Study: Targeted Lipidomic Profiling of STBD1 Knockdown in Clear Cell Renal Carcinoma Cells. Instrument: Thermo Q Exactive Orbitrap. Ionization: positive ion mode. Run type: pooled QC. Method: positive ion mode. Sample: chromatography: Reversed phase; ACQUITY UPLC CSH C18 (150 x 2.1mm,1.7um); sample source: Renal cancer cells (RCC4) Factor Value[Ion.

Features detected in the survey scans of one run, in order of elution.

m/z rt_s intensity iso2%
438.5037 350 6.0e4 -
337.2738 350 4.7e4 -
550.4810 350 4.7e4 -
506.4548 352 1.6e5 -
566.1766 352 6.8e4 -
454.2325 352 4.7e4 -
567.1770 352 4.4e4 -
439.2133 354 1.9e5 -
400.4153 359 8.1e4 -
340.3576 359 4.4e4 -
629.6198 360 6.2e4 -
670.4682 364 8.7e5 11
653.4417 364 4.5e5 9
675.4235 364 4.0e5 -
740.5467 364 2.9e5 16
519.3685 364 2.9e5 8
754.5622 364 2.7e5 13
691.3975 364 2.2e5 13
711.4947 364 1.8e5 -
697.4790 364 1.6e5 -
712.5168 364 1.4e5 -
726.5314 364 1.3e5 -
501.3578 364 1.3e5 -
684.4836 364 1.0e5 -
385.2947 364 9.0e4 -
506.4549 364 7.4e4 -
698.5005 364 6.7e4 -
586.5413 364 4.1e4 -
547.5204 365 5.3e4 -
587.5131 365 4.2e4 -
566.4555 365 3.8e4 -
549.1502 367 6.2e4 -
566.1766 367 3.9e4 -
612.1643 368 2.4e5 38
585.5940 370 1.7e5 -
552.1976 370 1.4e5 29
371.1016 370 5.5e4 -
618.4656 372 4.1e4 -
792.5757 373 5.7e4 -
776.5809 375 2.4e5 10
468.4783 375 2.3e5 -
454.4987 375 5.0e4 -
818.5922 378 4.2e4 22
802.5956 380 5.8e4 -
774.5657 380 5.4e4 -
852.5549 380 3.9e4 -
600.5571 383 1.4e5 -
622.5387 383 3.9e4 -
452.5194 386 5.6e4 -
752.5224 388 1.5e5 -
368.3887 388 1.5e5 -
803.2439 388 1.4e5 -
839.4807 388 6.3e4 -
795.5179 388 3.8e4 -
777.2329 390 8.4e5 34
691.3966 390 6.2e5 14
313.2735 390 2.8e5 -
623.5039 390 1.4e5 -
413.2664 390 9.0e4 -
800.5803 390 7.8e4 -
350.2662 390 7.6e4 -
900.5604 390 6.1e4 -
702.5079 390 5.9e4 -
272.9694 390 4.9e4 -
362.9263 390 4.5e4 -
269.1741 390 4.4e4 -
395.9068 390 4.1e4 -
698.4992 391 8.7e5 15
519.3680 391 4.0e5 -
385.2940 391 1.5e5 -
498.4880 391 1.4e5 -
696.4825 391 1.2e5 -
267.1950 391 9.3e4 -
216.9227 391 7.8e4 -
812.5443 391 7.5e4 -
817.4995 391 7.0e4 -
533.3473 391 6.8e4 -
452.3943 391 6.4e4 -
777.5067 391 6.3e4 -
383.2789 391 4.8e4 -
760.5488 391 4.5e4 -
352.2456 391 4.4e4 -
432.2377 391 4.3e4 -
636.4962 391 4.1e4 -
683.4330 391 4.0e4 -
430.9142 391 4.0e4 -
600.4679 391 3.9e4 -
215.1276 391 3.7e4 -
834.2395 391 3.7e4 -
556.5299 393 8.9e5 10
339.2893 393 7.9e5 -
385.2735 393 5.8e5 -
632.4801 393 3.8e5 -
618.4645 393 2.4e5 -
865.4969 393 1.9e5 -
578.5114 393 1.1e5 -
512.5039 393 7.5e4 -
285.2422 393 5.9e4 -
1374.8321 393 5.6e4 -
394.3528 393 4.0e4 -
1356.8020 395 8.7e5 31
475.2973 395 6.3e5 -
1378.7836 395 4.9e5 34
838.5596 395 3.2e5 20
821.5329 395 2.6e5 -
843.5149 395 2.3e5 19
492.3235 395 1.7e5 -
1400.7650 395 1.2e5 -
828.5543 396 3.8e4 -
728.5225 398 8.3e4 60
717.5546 399 4.5e4 -
1153.7219 401 6.9e5 25
1175.7036 401 4.3e5 25
414.4306 401 3.3e5 -
1197.6858 401 2.0e5 26
520.5093 401 1.8e5 -
700.5727 401 1.7e5 -
682.5619 401 1.3e5 -
1135.7112 401 1.0e5 -
538.5200 401 6.1e4 -
582.5461 401 5.6e4 -
862.6261 401 5.2e4 -
1191.6681 401 4.0e4 -
608.4656 403 1.4e5 -
634.4811 403 1.3e5 -
750.5650 403 4.2e4 -
630.4476 403 4.1e4 -
311.2580 404 7.1e4 -
538.5930 404 4.0e4 -
803.5230 406 1.4e5 14
449.3604 408 9.6e4 -
442.3542 408 9.5e4 -
785.5123 408 5.8e4 -
427.3786 408 4.8e4 -
600.5568 409 1.3e5 -
429.3731 409 7.1e4 -
697.5259 411 2.7e5 8
623.5040 411 7.6e4 -
765.5138 411 4.5e4 -
736.4923 411 3.7e4 -
566.4185 413 1.2e5 -
1112.5957 413 9.8e4 38
801.5994 413 8.6e4 -
834.5946 413 7.4e4 -
856.5764 413 4.8e4 -
541.5672 414 3.6e5 -
387.2893 414 7.5e4 -
366.3733 414 3.8e4 -
778.5387 416 2.0e5 -
644.4870 416 7.4e4 -
469.3291 416 6.1e4 -
926.5758 416 5.9e4 -
776.5800 416 5.1e4 -
909.5498 416 4.5e4 -
804.6109 416 4.1e4 -
639.5314 416 4.0e4 -
578.5123 417 5.6e5 7
649.5194 417 1.4e5 -
572.5252 417 6.2e4 -
931.5309 417 6.0e4 -
304.2998 417 5.2e4 -
1358.8178 419 1.6e5 25
1380.8000 419 1.1e5 -
750.5647 419 7.9e4 -
368.3522 420 1.5e5 -
640.5154 420 1.2e5 -
768.4762 420 1.2e5 -
549.4882 420 1.0e5 -
337.2735 420 7.4e4 -
449.1147 420 5.2e4 -
758.4468 420 4.5e4 -
809.5170 420 4.4e4 -
363.2893 420 3.7e4 -
700.4889 422 5.7e5 8
429.0889 422 2.5e5 21
791.5288 422 1.0e5 -
567.5826 422 6.8e4 -
716.4628 422 6.6e4 -
623.1681 422 6.5e4 -
466.5347 422 6.1e4 -
739.5144 422 5.6e4 -
504.4388 424 8.3e5 11
723.5414 424 6.3e5 9
464.4465 424 4.7e5 -
640.1951 424 4.1e5 41
670.2419 424 2.7e5 39
465.4508 424 2.4e5 -
482.4570 424 1.7e5 -
483.4615 424 1.0e5 -
860.6088 424 9.1e4 -
882.5918 424 7.2e4 -
826.5368 424 5.1e4 -
766.5370 424 4.6e4 -
265.2161 424 4.5e4 -
297.0823 424 4.3e4 -
804.5540 425 2.4e5 -
1155.7378 425 1.4e5 27
854.5701 425 1.0e5 -
1177.7191 425 9.7e4 -
540.5355 425 9.4e4 -
